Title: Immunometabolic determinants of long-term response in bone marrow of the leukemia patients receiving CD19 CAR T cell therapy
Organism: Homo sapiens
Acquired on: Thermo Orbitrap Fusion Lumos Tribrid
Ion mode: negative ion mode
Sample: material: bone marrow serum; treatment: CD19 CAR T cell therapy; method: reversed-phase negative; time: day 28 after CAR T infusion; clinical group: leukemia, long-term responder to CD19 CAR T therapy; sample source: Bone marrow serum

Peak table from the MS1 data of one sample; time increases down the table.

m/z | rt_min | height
271.0195 | 8.96 | 2.8e5
363.0449 | 8.96 | 2.4e5
342.0075 | 8.96 | 2.4e5
374.9893 | 8.97 | 1.2e6
347.0137 | 8.97 | 6.5e5
298.9762 | 8.97 | 5.1e5
361.0294 | 8.97 | 4.3e5
514.2842 | 8.97 | 4.2e5
367.0395 | 8.97 | 3.3e5
595.2574 | 8.97 | 2.5e5
143.0714 | 8.97 | 2.2e5
405.0365 | 8.97 | 2.0e5
389.0425 | 8.97 | 1.9e5
425.0430 | 8.97 | 1.9e5
525.0001 | 8.98 | 2.0e5
575.0360 | 8.99 | 2.6e5
519.3176 | 9.00 | 1.1e6
269.1757 | 9.00 | 4.9e5
332.9982 | 9.01 | 9.6e5
357.0162 | 9.01 | 8.8e5
223.1340 | 9.02 | 9.6e5
511.2549 | 9.02 | 9.2e5
495.2601 | 9.02 | 7.7e5
593.0269 | 9.02 | 2.0e5
611.3808 | 9.03 | 1.3e6
325.0098 | 9.03 | 1.2e6
337.0099 | 9.03 | 1.1e6
298.9944 | 9.03 | 1.0e6
187.1340 | 9.03 | 3.9e5
341.0231 | 9.03 | 3.9e5
411.0463 | 9.03 | 3.2e5
537.0389 | 9.03 | 2.5e5
591.3425 | 9.04 | 9.4e5
529.2056 | 9.04 | 6.7e5
334.9772 | 9.04 | 3.7e5
383.0511 | 9.04 | 3.1e5
283.1913 | 9.04 | 3.0e5
312.1722 | 9.04 | 2.4e5
309.1710 | 9.05 | 1.2e6
232.9844 | 9.05 | 7.0e5
345.1014 | 9.06 | 8.6e5
425.0241 | 9.06 | 6.8e5
393.0358 | 9.06 | 3.5e5
344.9794 | 9.06 | 2.8e5
444.2760 | 9.07 | 1.2e6
359.0139 | 9.07 | 6.5e5
385.0300 | 9.07 | 6.0e5
339.0256 | 9.07 | 4.0e5
464.3148 | 9.07 | 4.0e5
270.9814 | 9.07 | 3.6e5
373.0297 | 9.07 | 3.1e5
405.0365 | 9.07 | 2.9e5
399.0460 | 9.07 | 2.4e5
315.2543 | 9.07 | 2.4e5
491.0539 | 9.07 | 2.3e5
524.3361 | 9.08 | 9.5e5
367.0197 | 9.08 | 7.4e5
281.1756 | 9.08 | 4.8e5
330.9825 | 9.08 | 3.7e5
285.2070 | 9.08 | 3.6e5
295.0200 | 9.08 | 2.9e5
371.0325 | 9.08 | 2.9e5
423.0465 | 9.08 | 2.8e5
564.3306 | 9.08 | 2.7e5
443.0529 | 9.08 | 2.5e5
583.0230 | 9.08 | 2.3e5
370.9948 | 9.09 | 9.2e5
350.9888 | 9.09 | 8.9e5
478.1986 | 9.09 | 8.4e5
236.9958 | 9.09 | 7.5e5
379.0199 | 9.09 | 6.8e5
366.9832 | 9.09 | 3.8e5
401.0419 | 9.10 | 6.1e5
571.0225 | 9.11 | 2.6e5
391.0203 | 9.12 | 6.3e5
322.9943 | 9.13 | 1.2e6
305.1760 | 9.13 | 7.4e5
216.9894 | 9.13 | 4.8e5
525.3395 | 9.13 | 3.2e5
363.0075 | 9.14 | 1.2e6
369.0164 | 9.14 | 6.6e5
439.0397 | 9.14 | 4.2e5
343.0005 | 9.15 | 1.3e6
397.0109 | 9.15 | 1.1e6
195.1390 | 9.15 | 8.8e5
377.0232 | 9.15 | 5.9e5
424.9867 | 9.15 | 4.9e5
363.0274 | 9.15 | 4.7e5
431.0524 | 9.15 | 2.7e5
320.9791 | 9.15 | 2.4e5
592.3625 | 9.16 | 7.8e5
443.0528 | 9.16 | 2.3e5
375.0070 | 9.17 | 1.0e6
447.3121 | 9.17 | 7.7e5
389.0228 | 9.17 | 6.0e5
441.0366 | 9.17 | 4.4e5
364.9854 | 9.17 | 4.3e5
359.0327 | 9.17 | 3.2e5
378.9834 | 9.17 | 2.9e5
391.0395 | 9.17 | 2.8e5
355.0005 | 9.18 | 1.3e6
248.9960 | 9.18 | 6.0e5
495.2583 | 9.19 | 1.0e6
321.1475 | 9.19 | 4.0e5
397.1691 | 9.19 | 3.8e5
573.0195 | 9.19 | 2.4e5
584.3574 | 9.21 | 1.1e6
407.0142 | 9.21 | 7.0e5
410.9898 | 9.21 | 5.2e5
341.2333 | 9.21 | 4.7e5
383.0317 | 9.21 | 4.1e5
397.2234 | 9.22 | 9.6e5
388.9857 | 9.22 | 6.0e5
409.0302 | 9.22 | 5.2e5
423.0274 | 9.22 | 4.9e5
403.0386 | 9.22 | 3.3e5
243.0062 | 9.22 | 3.0e5
792.5322 | 9.22 | 2.8e5
593.3662 | 9.22 | 2.8e5
609.0386 | 9.22 | 2.7e5
433.2366 | 9.22 | 2.4e5
233.0039 | 9.22 | 2.0e5
313.2387 | 9.23 | 8.0e5
417.0367 | 9.23 | 4.7e5
425.0427 | 9.23 | 2.7e5
371.0316 | 9.23 | 2.6e5
387.0260 | 9.24 | 1.3e6
399.0262 | 9.24 | 8.3e5
329.1759 | 9.24 | 6.6e5
575.0154 | 9.24 | 2.9e5
569.0450 | 9.24 | 2.7e5
460.9867 | 9.24 | 2.1e5
271.1914 | 9.25 | 1.3e6
415.0020 | 9.25 | 1.0e6
285.2070 | 9.25 | 9.5e5
409.0115 | 9.25 | 8.4e5
401.0229 | 9.25 | 6.8e5
493.0496 | 9.25 | 4.5e5
547.0419 | 9.25 | 2.9e5
380.9794 | 9.25 | 2.2e5
447.0456 | 9.26 | 2.7e5
378.9830 | 9.27 | 2.7e5
385.0464 | 9.28 | 5.7e5
551.2866 | 9.28 | 4.2e5
307.1916 | 9.29 | 8.1e5
295.1917 | 9.29 | 4.7e5
405.0360 | 9.29 | 2.8e5
400.9864 | 9.30 | 5.0e5
563.0536 | 9.30 | 2.7e5
392.9800 | 9.31 | 4.4e5
325.1844 | 9.31 | 3.3e5
392.9983 | 9.32 | 8.3e5
421.0296 | 9.32 | 5.9e5
521.0434 | 9.32 | 4.5e5
525.0560 | 9.32 | 3.8e5
459.0470 | 9.32 | 3.5e5
485.0431 | 9.32 | 3.4e5
747.5631 | 9.32 | 3.2e5
477.0552 | 9.32 | 2.7e5
329.0229 | 9.32 | 2.7e5
503.0530 | 9.32 | 2.7e5
429.0177 | 9.33 | 8.9e5
393.0170 | 9.33 | 8.0e5
439.0205 | 9.33 | 7.3e5
404.9989 | 9.33 | 6.7e5
476.9990 | 9.33 | 6.6e5
457.0305 | 9.33 | 6.3e5
411.0268 | 9.33 | 5.8e5
471.2424 | 9.33 | 5.3e5
463.0396 | 9.33 | 4.9e5
453.0364 | 9.33 | 4.7e5
473.0431 | 9.33 | 3.9e5
553.0502 | 9.33 | 3.5e5
423.0458 | 9.33 | 2.4e5
432.9926 | 9.34 | 8.3e5
394.9953 | 9.34 | 8.2e5
441.0181 | 9.34 | 7.1e5
356.9791 | 9.34 | 4.9e5
449.0433 | 9.34 | 4.7e5
495.0457 | 9.34 | 4.4e5
465.0549 | 9.34 | 4.0e5
487.0403 | 9.34 | 3.9e5
415.0578 | 9.34 | 3.1e5
513.0560 | 9.34 | 2.9e5
442.0696 | 9.35 | 9.5e5
473.0244 | 9.35 | 6.4e5
340.9849 | 9.35 | 6.4e5
443.0676 | 9.35 | 5.8e5
422.0680 | 9.35 | 5.4e5
509.0599 | 9.35 | 4.6e5
475.0398 | 9.35 | 4.4e5
413.0422 | 9.35 | 4.3e5
320.9790 | 9.35 | 3.6e5
415.0390 | 9.35 | 3.5e5
505.0498 | 9.35 | 3.4e5
134.8946 | 9.35 | 3.0e5
571.0218 | 9.35 | 3.0e5
504.9926 | 9.35 | 3.0e5
451.0210 | 9.36 | 7.5e5
541.0506 | 9.36 | 3.3e5
